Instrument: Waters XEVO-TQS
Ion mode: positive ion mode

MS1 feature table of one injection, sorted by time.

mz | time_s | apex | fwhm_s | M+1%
481.319 | 578 | 1.6e7 | 5 | -
520.054 | 579 | 3.2e7 | 23 | -
519.862 | 579 | 2.7e7 | 21 | -
285.133 | 579 | 2.4e7 | 18 | -
395.266 | 579 | 2.2e7 | 29 | -
276.809 | 579 | 2.1e7 | 52 | -
225.197 | 579 | 1.8e7 | 5 | -
270.662 | 579 | 1.8e7 | 11 | -
284.813 | 579 | 1.8e7 | 17 | -
97.053 | 579 | 1.7e7 | 31 | -
241.078 | 579 | 1.7e7 | 23 | -
279.178 | 579 | 1.7e7 | 52 | -
68.938 | 579 | 1.7e7 | 8 | -
145.021 | 579 | 1.6e7 | 12 | -
676.334 | 579 | 1.5e7 | 16 | -
256.958 | 580 | 3.7e7 | 328 | -
489.130 | 580 | 3.1e7 | 33 | -
488.810 | 580 | 2.6e7 | 26 | -
490.090 | 580 | 2.3e7 | 18 | -
395.330 | 580 | 2.2e7 | 30 | -
133.109 | 580 | 2.2e7 | 114 | -
489.514 | 580 | 2.2e7 | 24 | -
395.074 | 580 | 2.1e7 | 27 | -
490.154 | 580 | 2.0e7 | 18 | -
203.232 | 580 | 1.9e7 | 38 | -
393.217 | 580 | 1.9e7 | 56 | -
271.494 | 580 | 1.8e7 | 19 | -
285.517 | 580 | 1.8e7 | 9 | -
133.301 | 580 | 1.7e7 | 110 | -
489.066 | 581 | 3.1e7 | 33 | -
488.874 | 581 | 2.6e7 | 30 | -
488.746 | 581 | 2.3e7 | 27 | -
489.450 | 581 | 2.3e7 | 28 | -
490.218 | 581 | 2.2e7 | 18 | -
133.045 | 581 | 2.1e7 | 114 | -
489.962 | 581 | 2.1e7 | 17 | -
490.410 | 581 | 2.1e7 | 15 | -
489.834 | 581 | 2.0e7 | 17 | -
490.474 | 581 | 2.0e7 | 12 | -
489.578 | 581 | 2.0e7 | 16 | -
490.346 | 581 | 2.0e7 | 15 | -
489.898 | 581 | 1.9e7 | 15 | -
490.538 | 581 | 1.6e7 | 6 | -
489.002 | 582 | 3.0e7 | 32 | -
489.258 | 582 | 2.9e7 | 31 | -
489.386 | 582 | 2.8e7 | 33 | -
489.322 | 582 | 2.7e7 | 33 | -
133.237 | 582 | 2.2e7 | 77 | -
276.873 | 582 | 2.1e7 | 106 | -
213.990 | 582 | 1.8e7 | 53 | -
149.184 | 583 | 2.5e7 | 59 | -
395.138 | 583 | 2.4e7 | 32 | -
134.838 | 583 | 2.3e7 | 17 | -
135.031 | 583 | 2.1e7 | 21 | -
395.010 | 583 | 2.1e7 | 28 | -
149.248 | 583 | 2.1e7 | 27 | -
132.853 | 583 | 2.0e7 | 120 | -
121.198 | 583 | 1.9e7 | 36 | -
148.671 | 583 | 1.9e7 | 7 | -
278.986 | 583 | 1.8e7 | 27 | -
394.754 | 583 | 1.7e7 | 22 | -
134.774 | 583 | 1.7e7 | 15 | -
481.126 | 583 | 1.6e7 | 17 | -
230.063 | 584 | 3.8e7 | 376 | -
488.938 | 584 | 2.7e7 | 31 | -
277.193 | 584 | 2.5e7 | 91 | -
149.120 | 584 | 2.1e7 | 36 | -
135.159 | 584 | 2.1e7 | 20 | -
135.223 | 584 | 2.0e7 | 17 | -
121.005 | 584 | 1.9e7 | 39 | -
213.926 | 584 | 1.9e7 | 50 | -
334.822 | 584 | 1.7e7 | 5 | -
278.858 | 584 | 1.6e7 | 14 | -
119.789 | 584 | 1.6e7 | 7 | -
695.541 | 584 | 1.6e7 | 18 | -
423.246 | 584 | 1.6e7 | 11 | -
383.037 | 584 | 1.4e7 | 8 | -
230.256 | 585 | 3.8e7 | 358 | -
230.192 | 585 | 3.7e7 | 372 | -
164.361 | 585 | 2.4e7 | 79 | -
318.942 | 585 | 2.4e7 | 96 | -
394.818 | 585 | 2.0e7 | 24 | -
279.050 | 585 | 1.8e7 | 24 | -
383.165 | 585 | 1.6e7 | 7 | -
164.169 | 586 | 2.9e7 | 145 | -
164.233 | 586 | 2.8e7 | 248 | -
164.041 | 586 | 2.6e7 | 160 | -
163.785 | 586 | 2.5e7 | 135 | -
148.927 | 586 | 2.1e7 | 31 | -
120.173 | 586 | 2.0e7 | 16 | -
695.284 | 586 | 2.0e7 | 22 | -
695.220 | 586 | 2.0e7 | 23 | -
695.477 | 586 | 1.9e7 | 22 | -
135.671 | 586 | 1.7e7 | 20 | -
97.118 | 586 | 1.7e7 | 19 | -
525.624 | 586 | 1.6e7 | 7 | -
96.861 | 586 | 1.6e7 | 7 | -
256.894 | 587 | 3.7e7 | 303 | -
256.702 | 587 | 2.9e7 | 308 | -
271.238 | 587 | 2.7e7 | 357 | -
